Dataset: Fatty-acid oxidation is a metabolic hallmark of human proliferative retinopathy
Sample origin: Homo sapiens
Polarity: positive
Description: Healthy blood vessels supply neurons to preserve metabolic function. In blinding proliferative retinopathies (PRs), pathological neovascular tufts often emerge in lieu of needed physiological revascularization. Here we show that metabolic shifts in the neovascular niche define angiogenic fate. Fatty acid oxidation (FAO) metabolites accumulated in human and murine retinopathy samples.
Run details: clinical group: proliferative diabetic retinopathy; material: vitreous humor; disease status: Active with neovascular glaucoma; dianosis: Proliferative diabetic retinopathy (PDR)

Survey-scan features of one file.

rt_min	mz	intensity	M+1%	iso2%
1.87	189.148	2.1e5	-	-
1.87	327.180	2.1e5	-	-
1.87	436.254	2.0e5	-	-
1.87	246.134	1.8e5	-	-
1.87	306.155	1.8e5	-	-
1.87	258.134	1.7e5	-	-
1.87	234.133	1.7e5	-	-
1.87	358.222	1.7e5	-	-
1.87	237.112	1.6e5	-	-
1.87	256.154	1.5e5	-	-
1.87	145.122	1.5e5	-	-
1.87	350.181	1.4e5	-	-
1.87	406.207	1.4e5	-	-
1.87	372.201	1.4e5	-	-
1.87	203.143	1.3e5	-	-
1.87	476.285	1.3e5	-	-
1.87	147.080	1.3e5	-	-
1.87	416.192	1.3e5	-	-
1.87	414.247	1.2e5	-	-
1.87	305.211	1.1e5	-	-
1.87	420.259	1.1e5	-	-
1.87	335.222	9.9e4	-	-
1.88	291.180	9.5e5	-	-
1.88	298.136	7.6e5	-	-
1.88	308.207	5.8e5	-	-
1.88	332.170	4.8e5	-	-
1.88	276.144	4.1e5	-	-
1.88	392.228	4.1e5	-	-
1.88	223.133	3.9e5	-	-
1.88	301.164	3.8e5	-	-
1.88	173.081	3.3e5	-	-
1.88	295.190	3.2e5	-	-
1.88	140.011	2.9e5	-	-
1.88	241.107	2.8e5	-	-
1.88	376.196	2.7e5	-	-
1.88	415.238	2.7e5	-	-
1.88	244.154	2.6e5	-	-
1.88	261.242	2.4e5	-	-
1.88	388.233	1.9e5	-	-
1.88	217.159	1.8e5	-	-
1.88	432.258	1.7e5	-	-
1.88	307.190	1.7e5	-	-
1.88	525.197	1.6e5	-	-
1.88	383.242	1.6e5	-	-
1.88	306.191	1.6e5	-	-
1.88	325.164	1.5e5	-	-
1.88	159.065	1.4e5	-	-
1.88	285.133	1.3e5	-	-
1.88	94.065	1.2e5	-	-
1.88	278.110	1.0e5	-	-
1.88	460.253	9.9e4	-	-
1.89	255.159	3.8e5	-	-
1.89	271.154	3.3e5	-	-
1.89	241.143	3.2e5	-	-
1.89	253.143	3.2e5	-	-
1.89	346.186	2.6e5	-	-
1.89	374.217	2.5e5	-	-
1.89	359.206	1.8e5	-	-
1.89	291.195	1.7e5	-	-
1.89	348.165	1.6e5	-	-
1.89	262.165	1.6e5	-	-
1.89	137.060	1.3e5	-	-
1.89	287.149	1.3e5	-	-
1.89	397.222	1.2e5	-	-
1.89	259.118	1.2e5	-	-
1.89	259.154	1.2e5	-	-
1.90	289.274	4.5e5	-	-
1.90	229.143	3.3e5	-	-
1.90	274.129	2.0e5	-	-
1.90	302.160	1.9e5	-	-
1.90	362.181	1.6e5	-	-
1.90	144.982	1.6e5	-	-
1.90	309.133	1.4e5	-	-
1.90	170.089	1.1e5	-	-
1.91	355.224	1.1e6	20	-
1.91	274.165	8.7e5	-	-
1.91	272.149	3.8e5	-	-
1.91	107.070	3.3e5	-	-
1.91	429.227	2.6e5	-	-
1.91	316.175	2.4e5	-	-
1.91	455.165	2.2e5	-	-
1.91	416.233	1.9e5	-	-
1.91	303.289	1.5e5	-	-
1.91	522.291	1.1e5	-	-
1.92	415.223	1.4e6	-	-
1.92	91.054	4.8e5	-	-
1.92	368.388	3.5e5	-	-
1.92	556.442	3.1e5	-	-
1.92	354.285	2.5e5	-	-
1.92	283.145	2.0e5	-	-
1.92	364.233	1.6e5	-	-
1.92	145.049	1.5e5	-	-
1.92	170.027	1.2e5	-	-
1.92	299.162	1.7e6	15	-
1.92	283.190	3.1e5	-	-
1.92	99.811	2.8e5	-	-
1.92	203.106	2.7e5	-	-
1.92	415.246	2.1e5	-	-
1.92	217.122	1.9e5	-	-
1.92	415.439	1.9e5	-	-
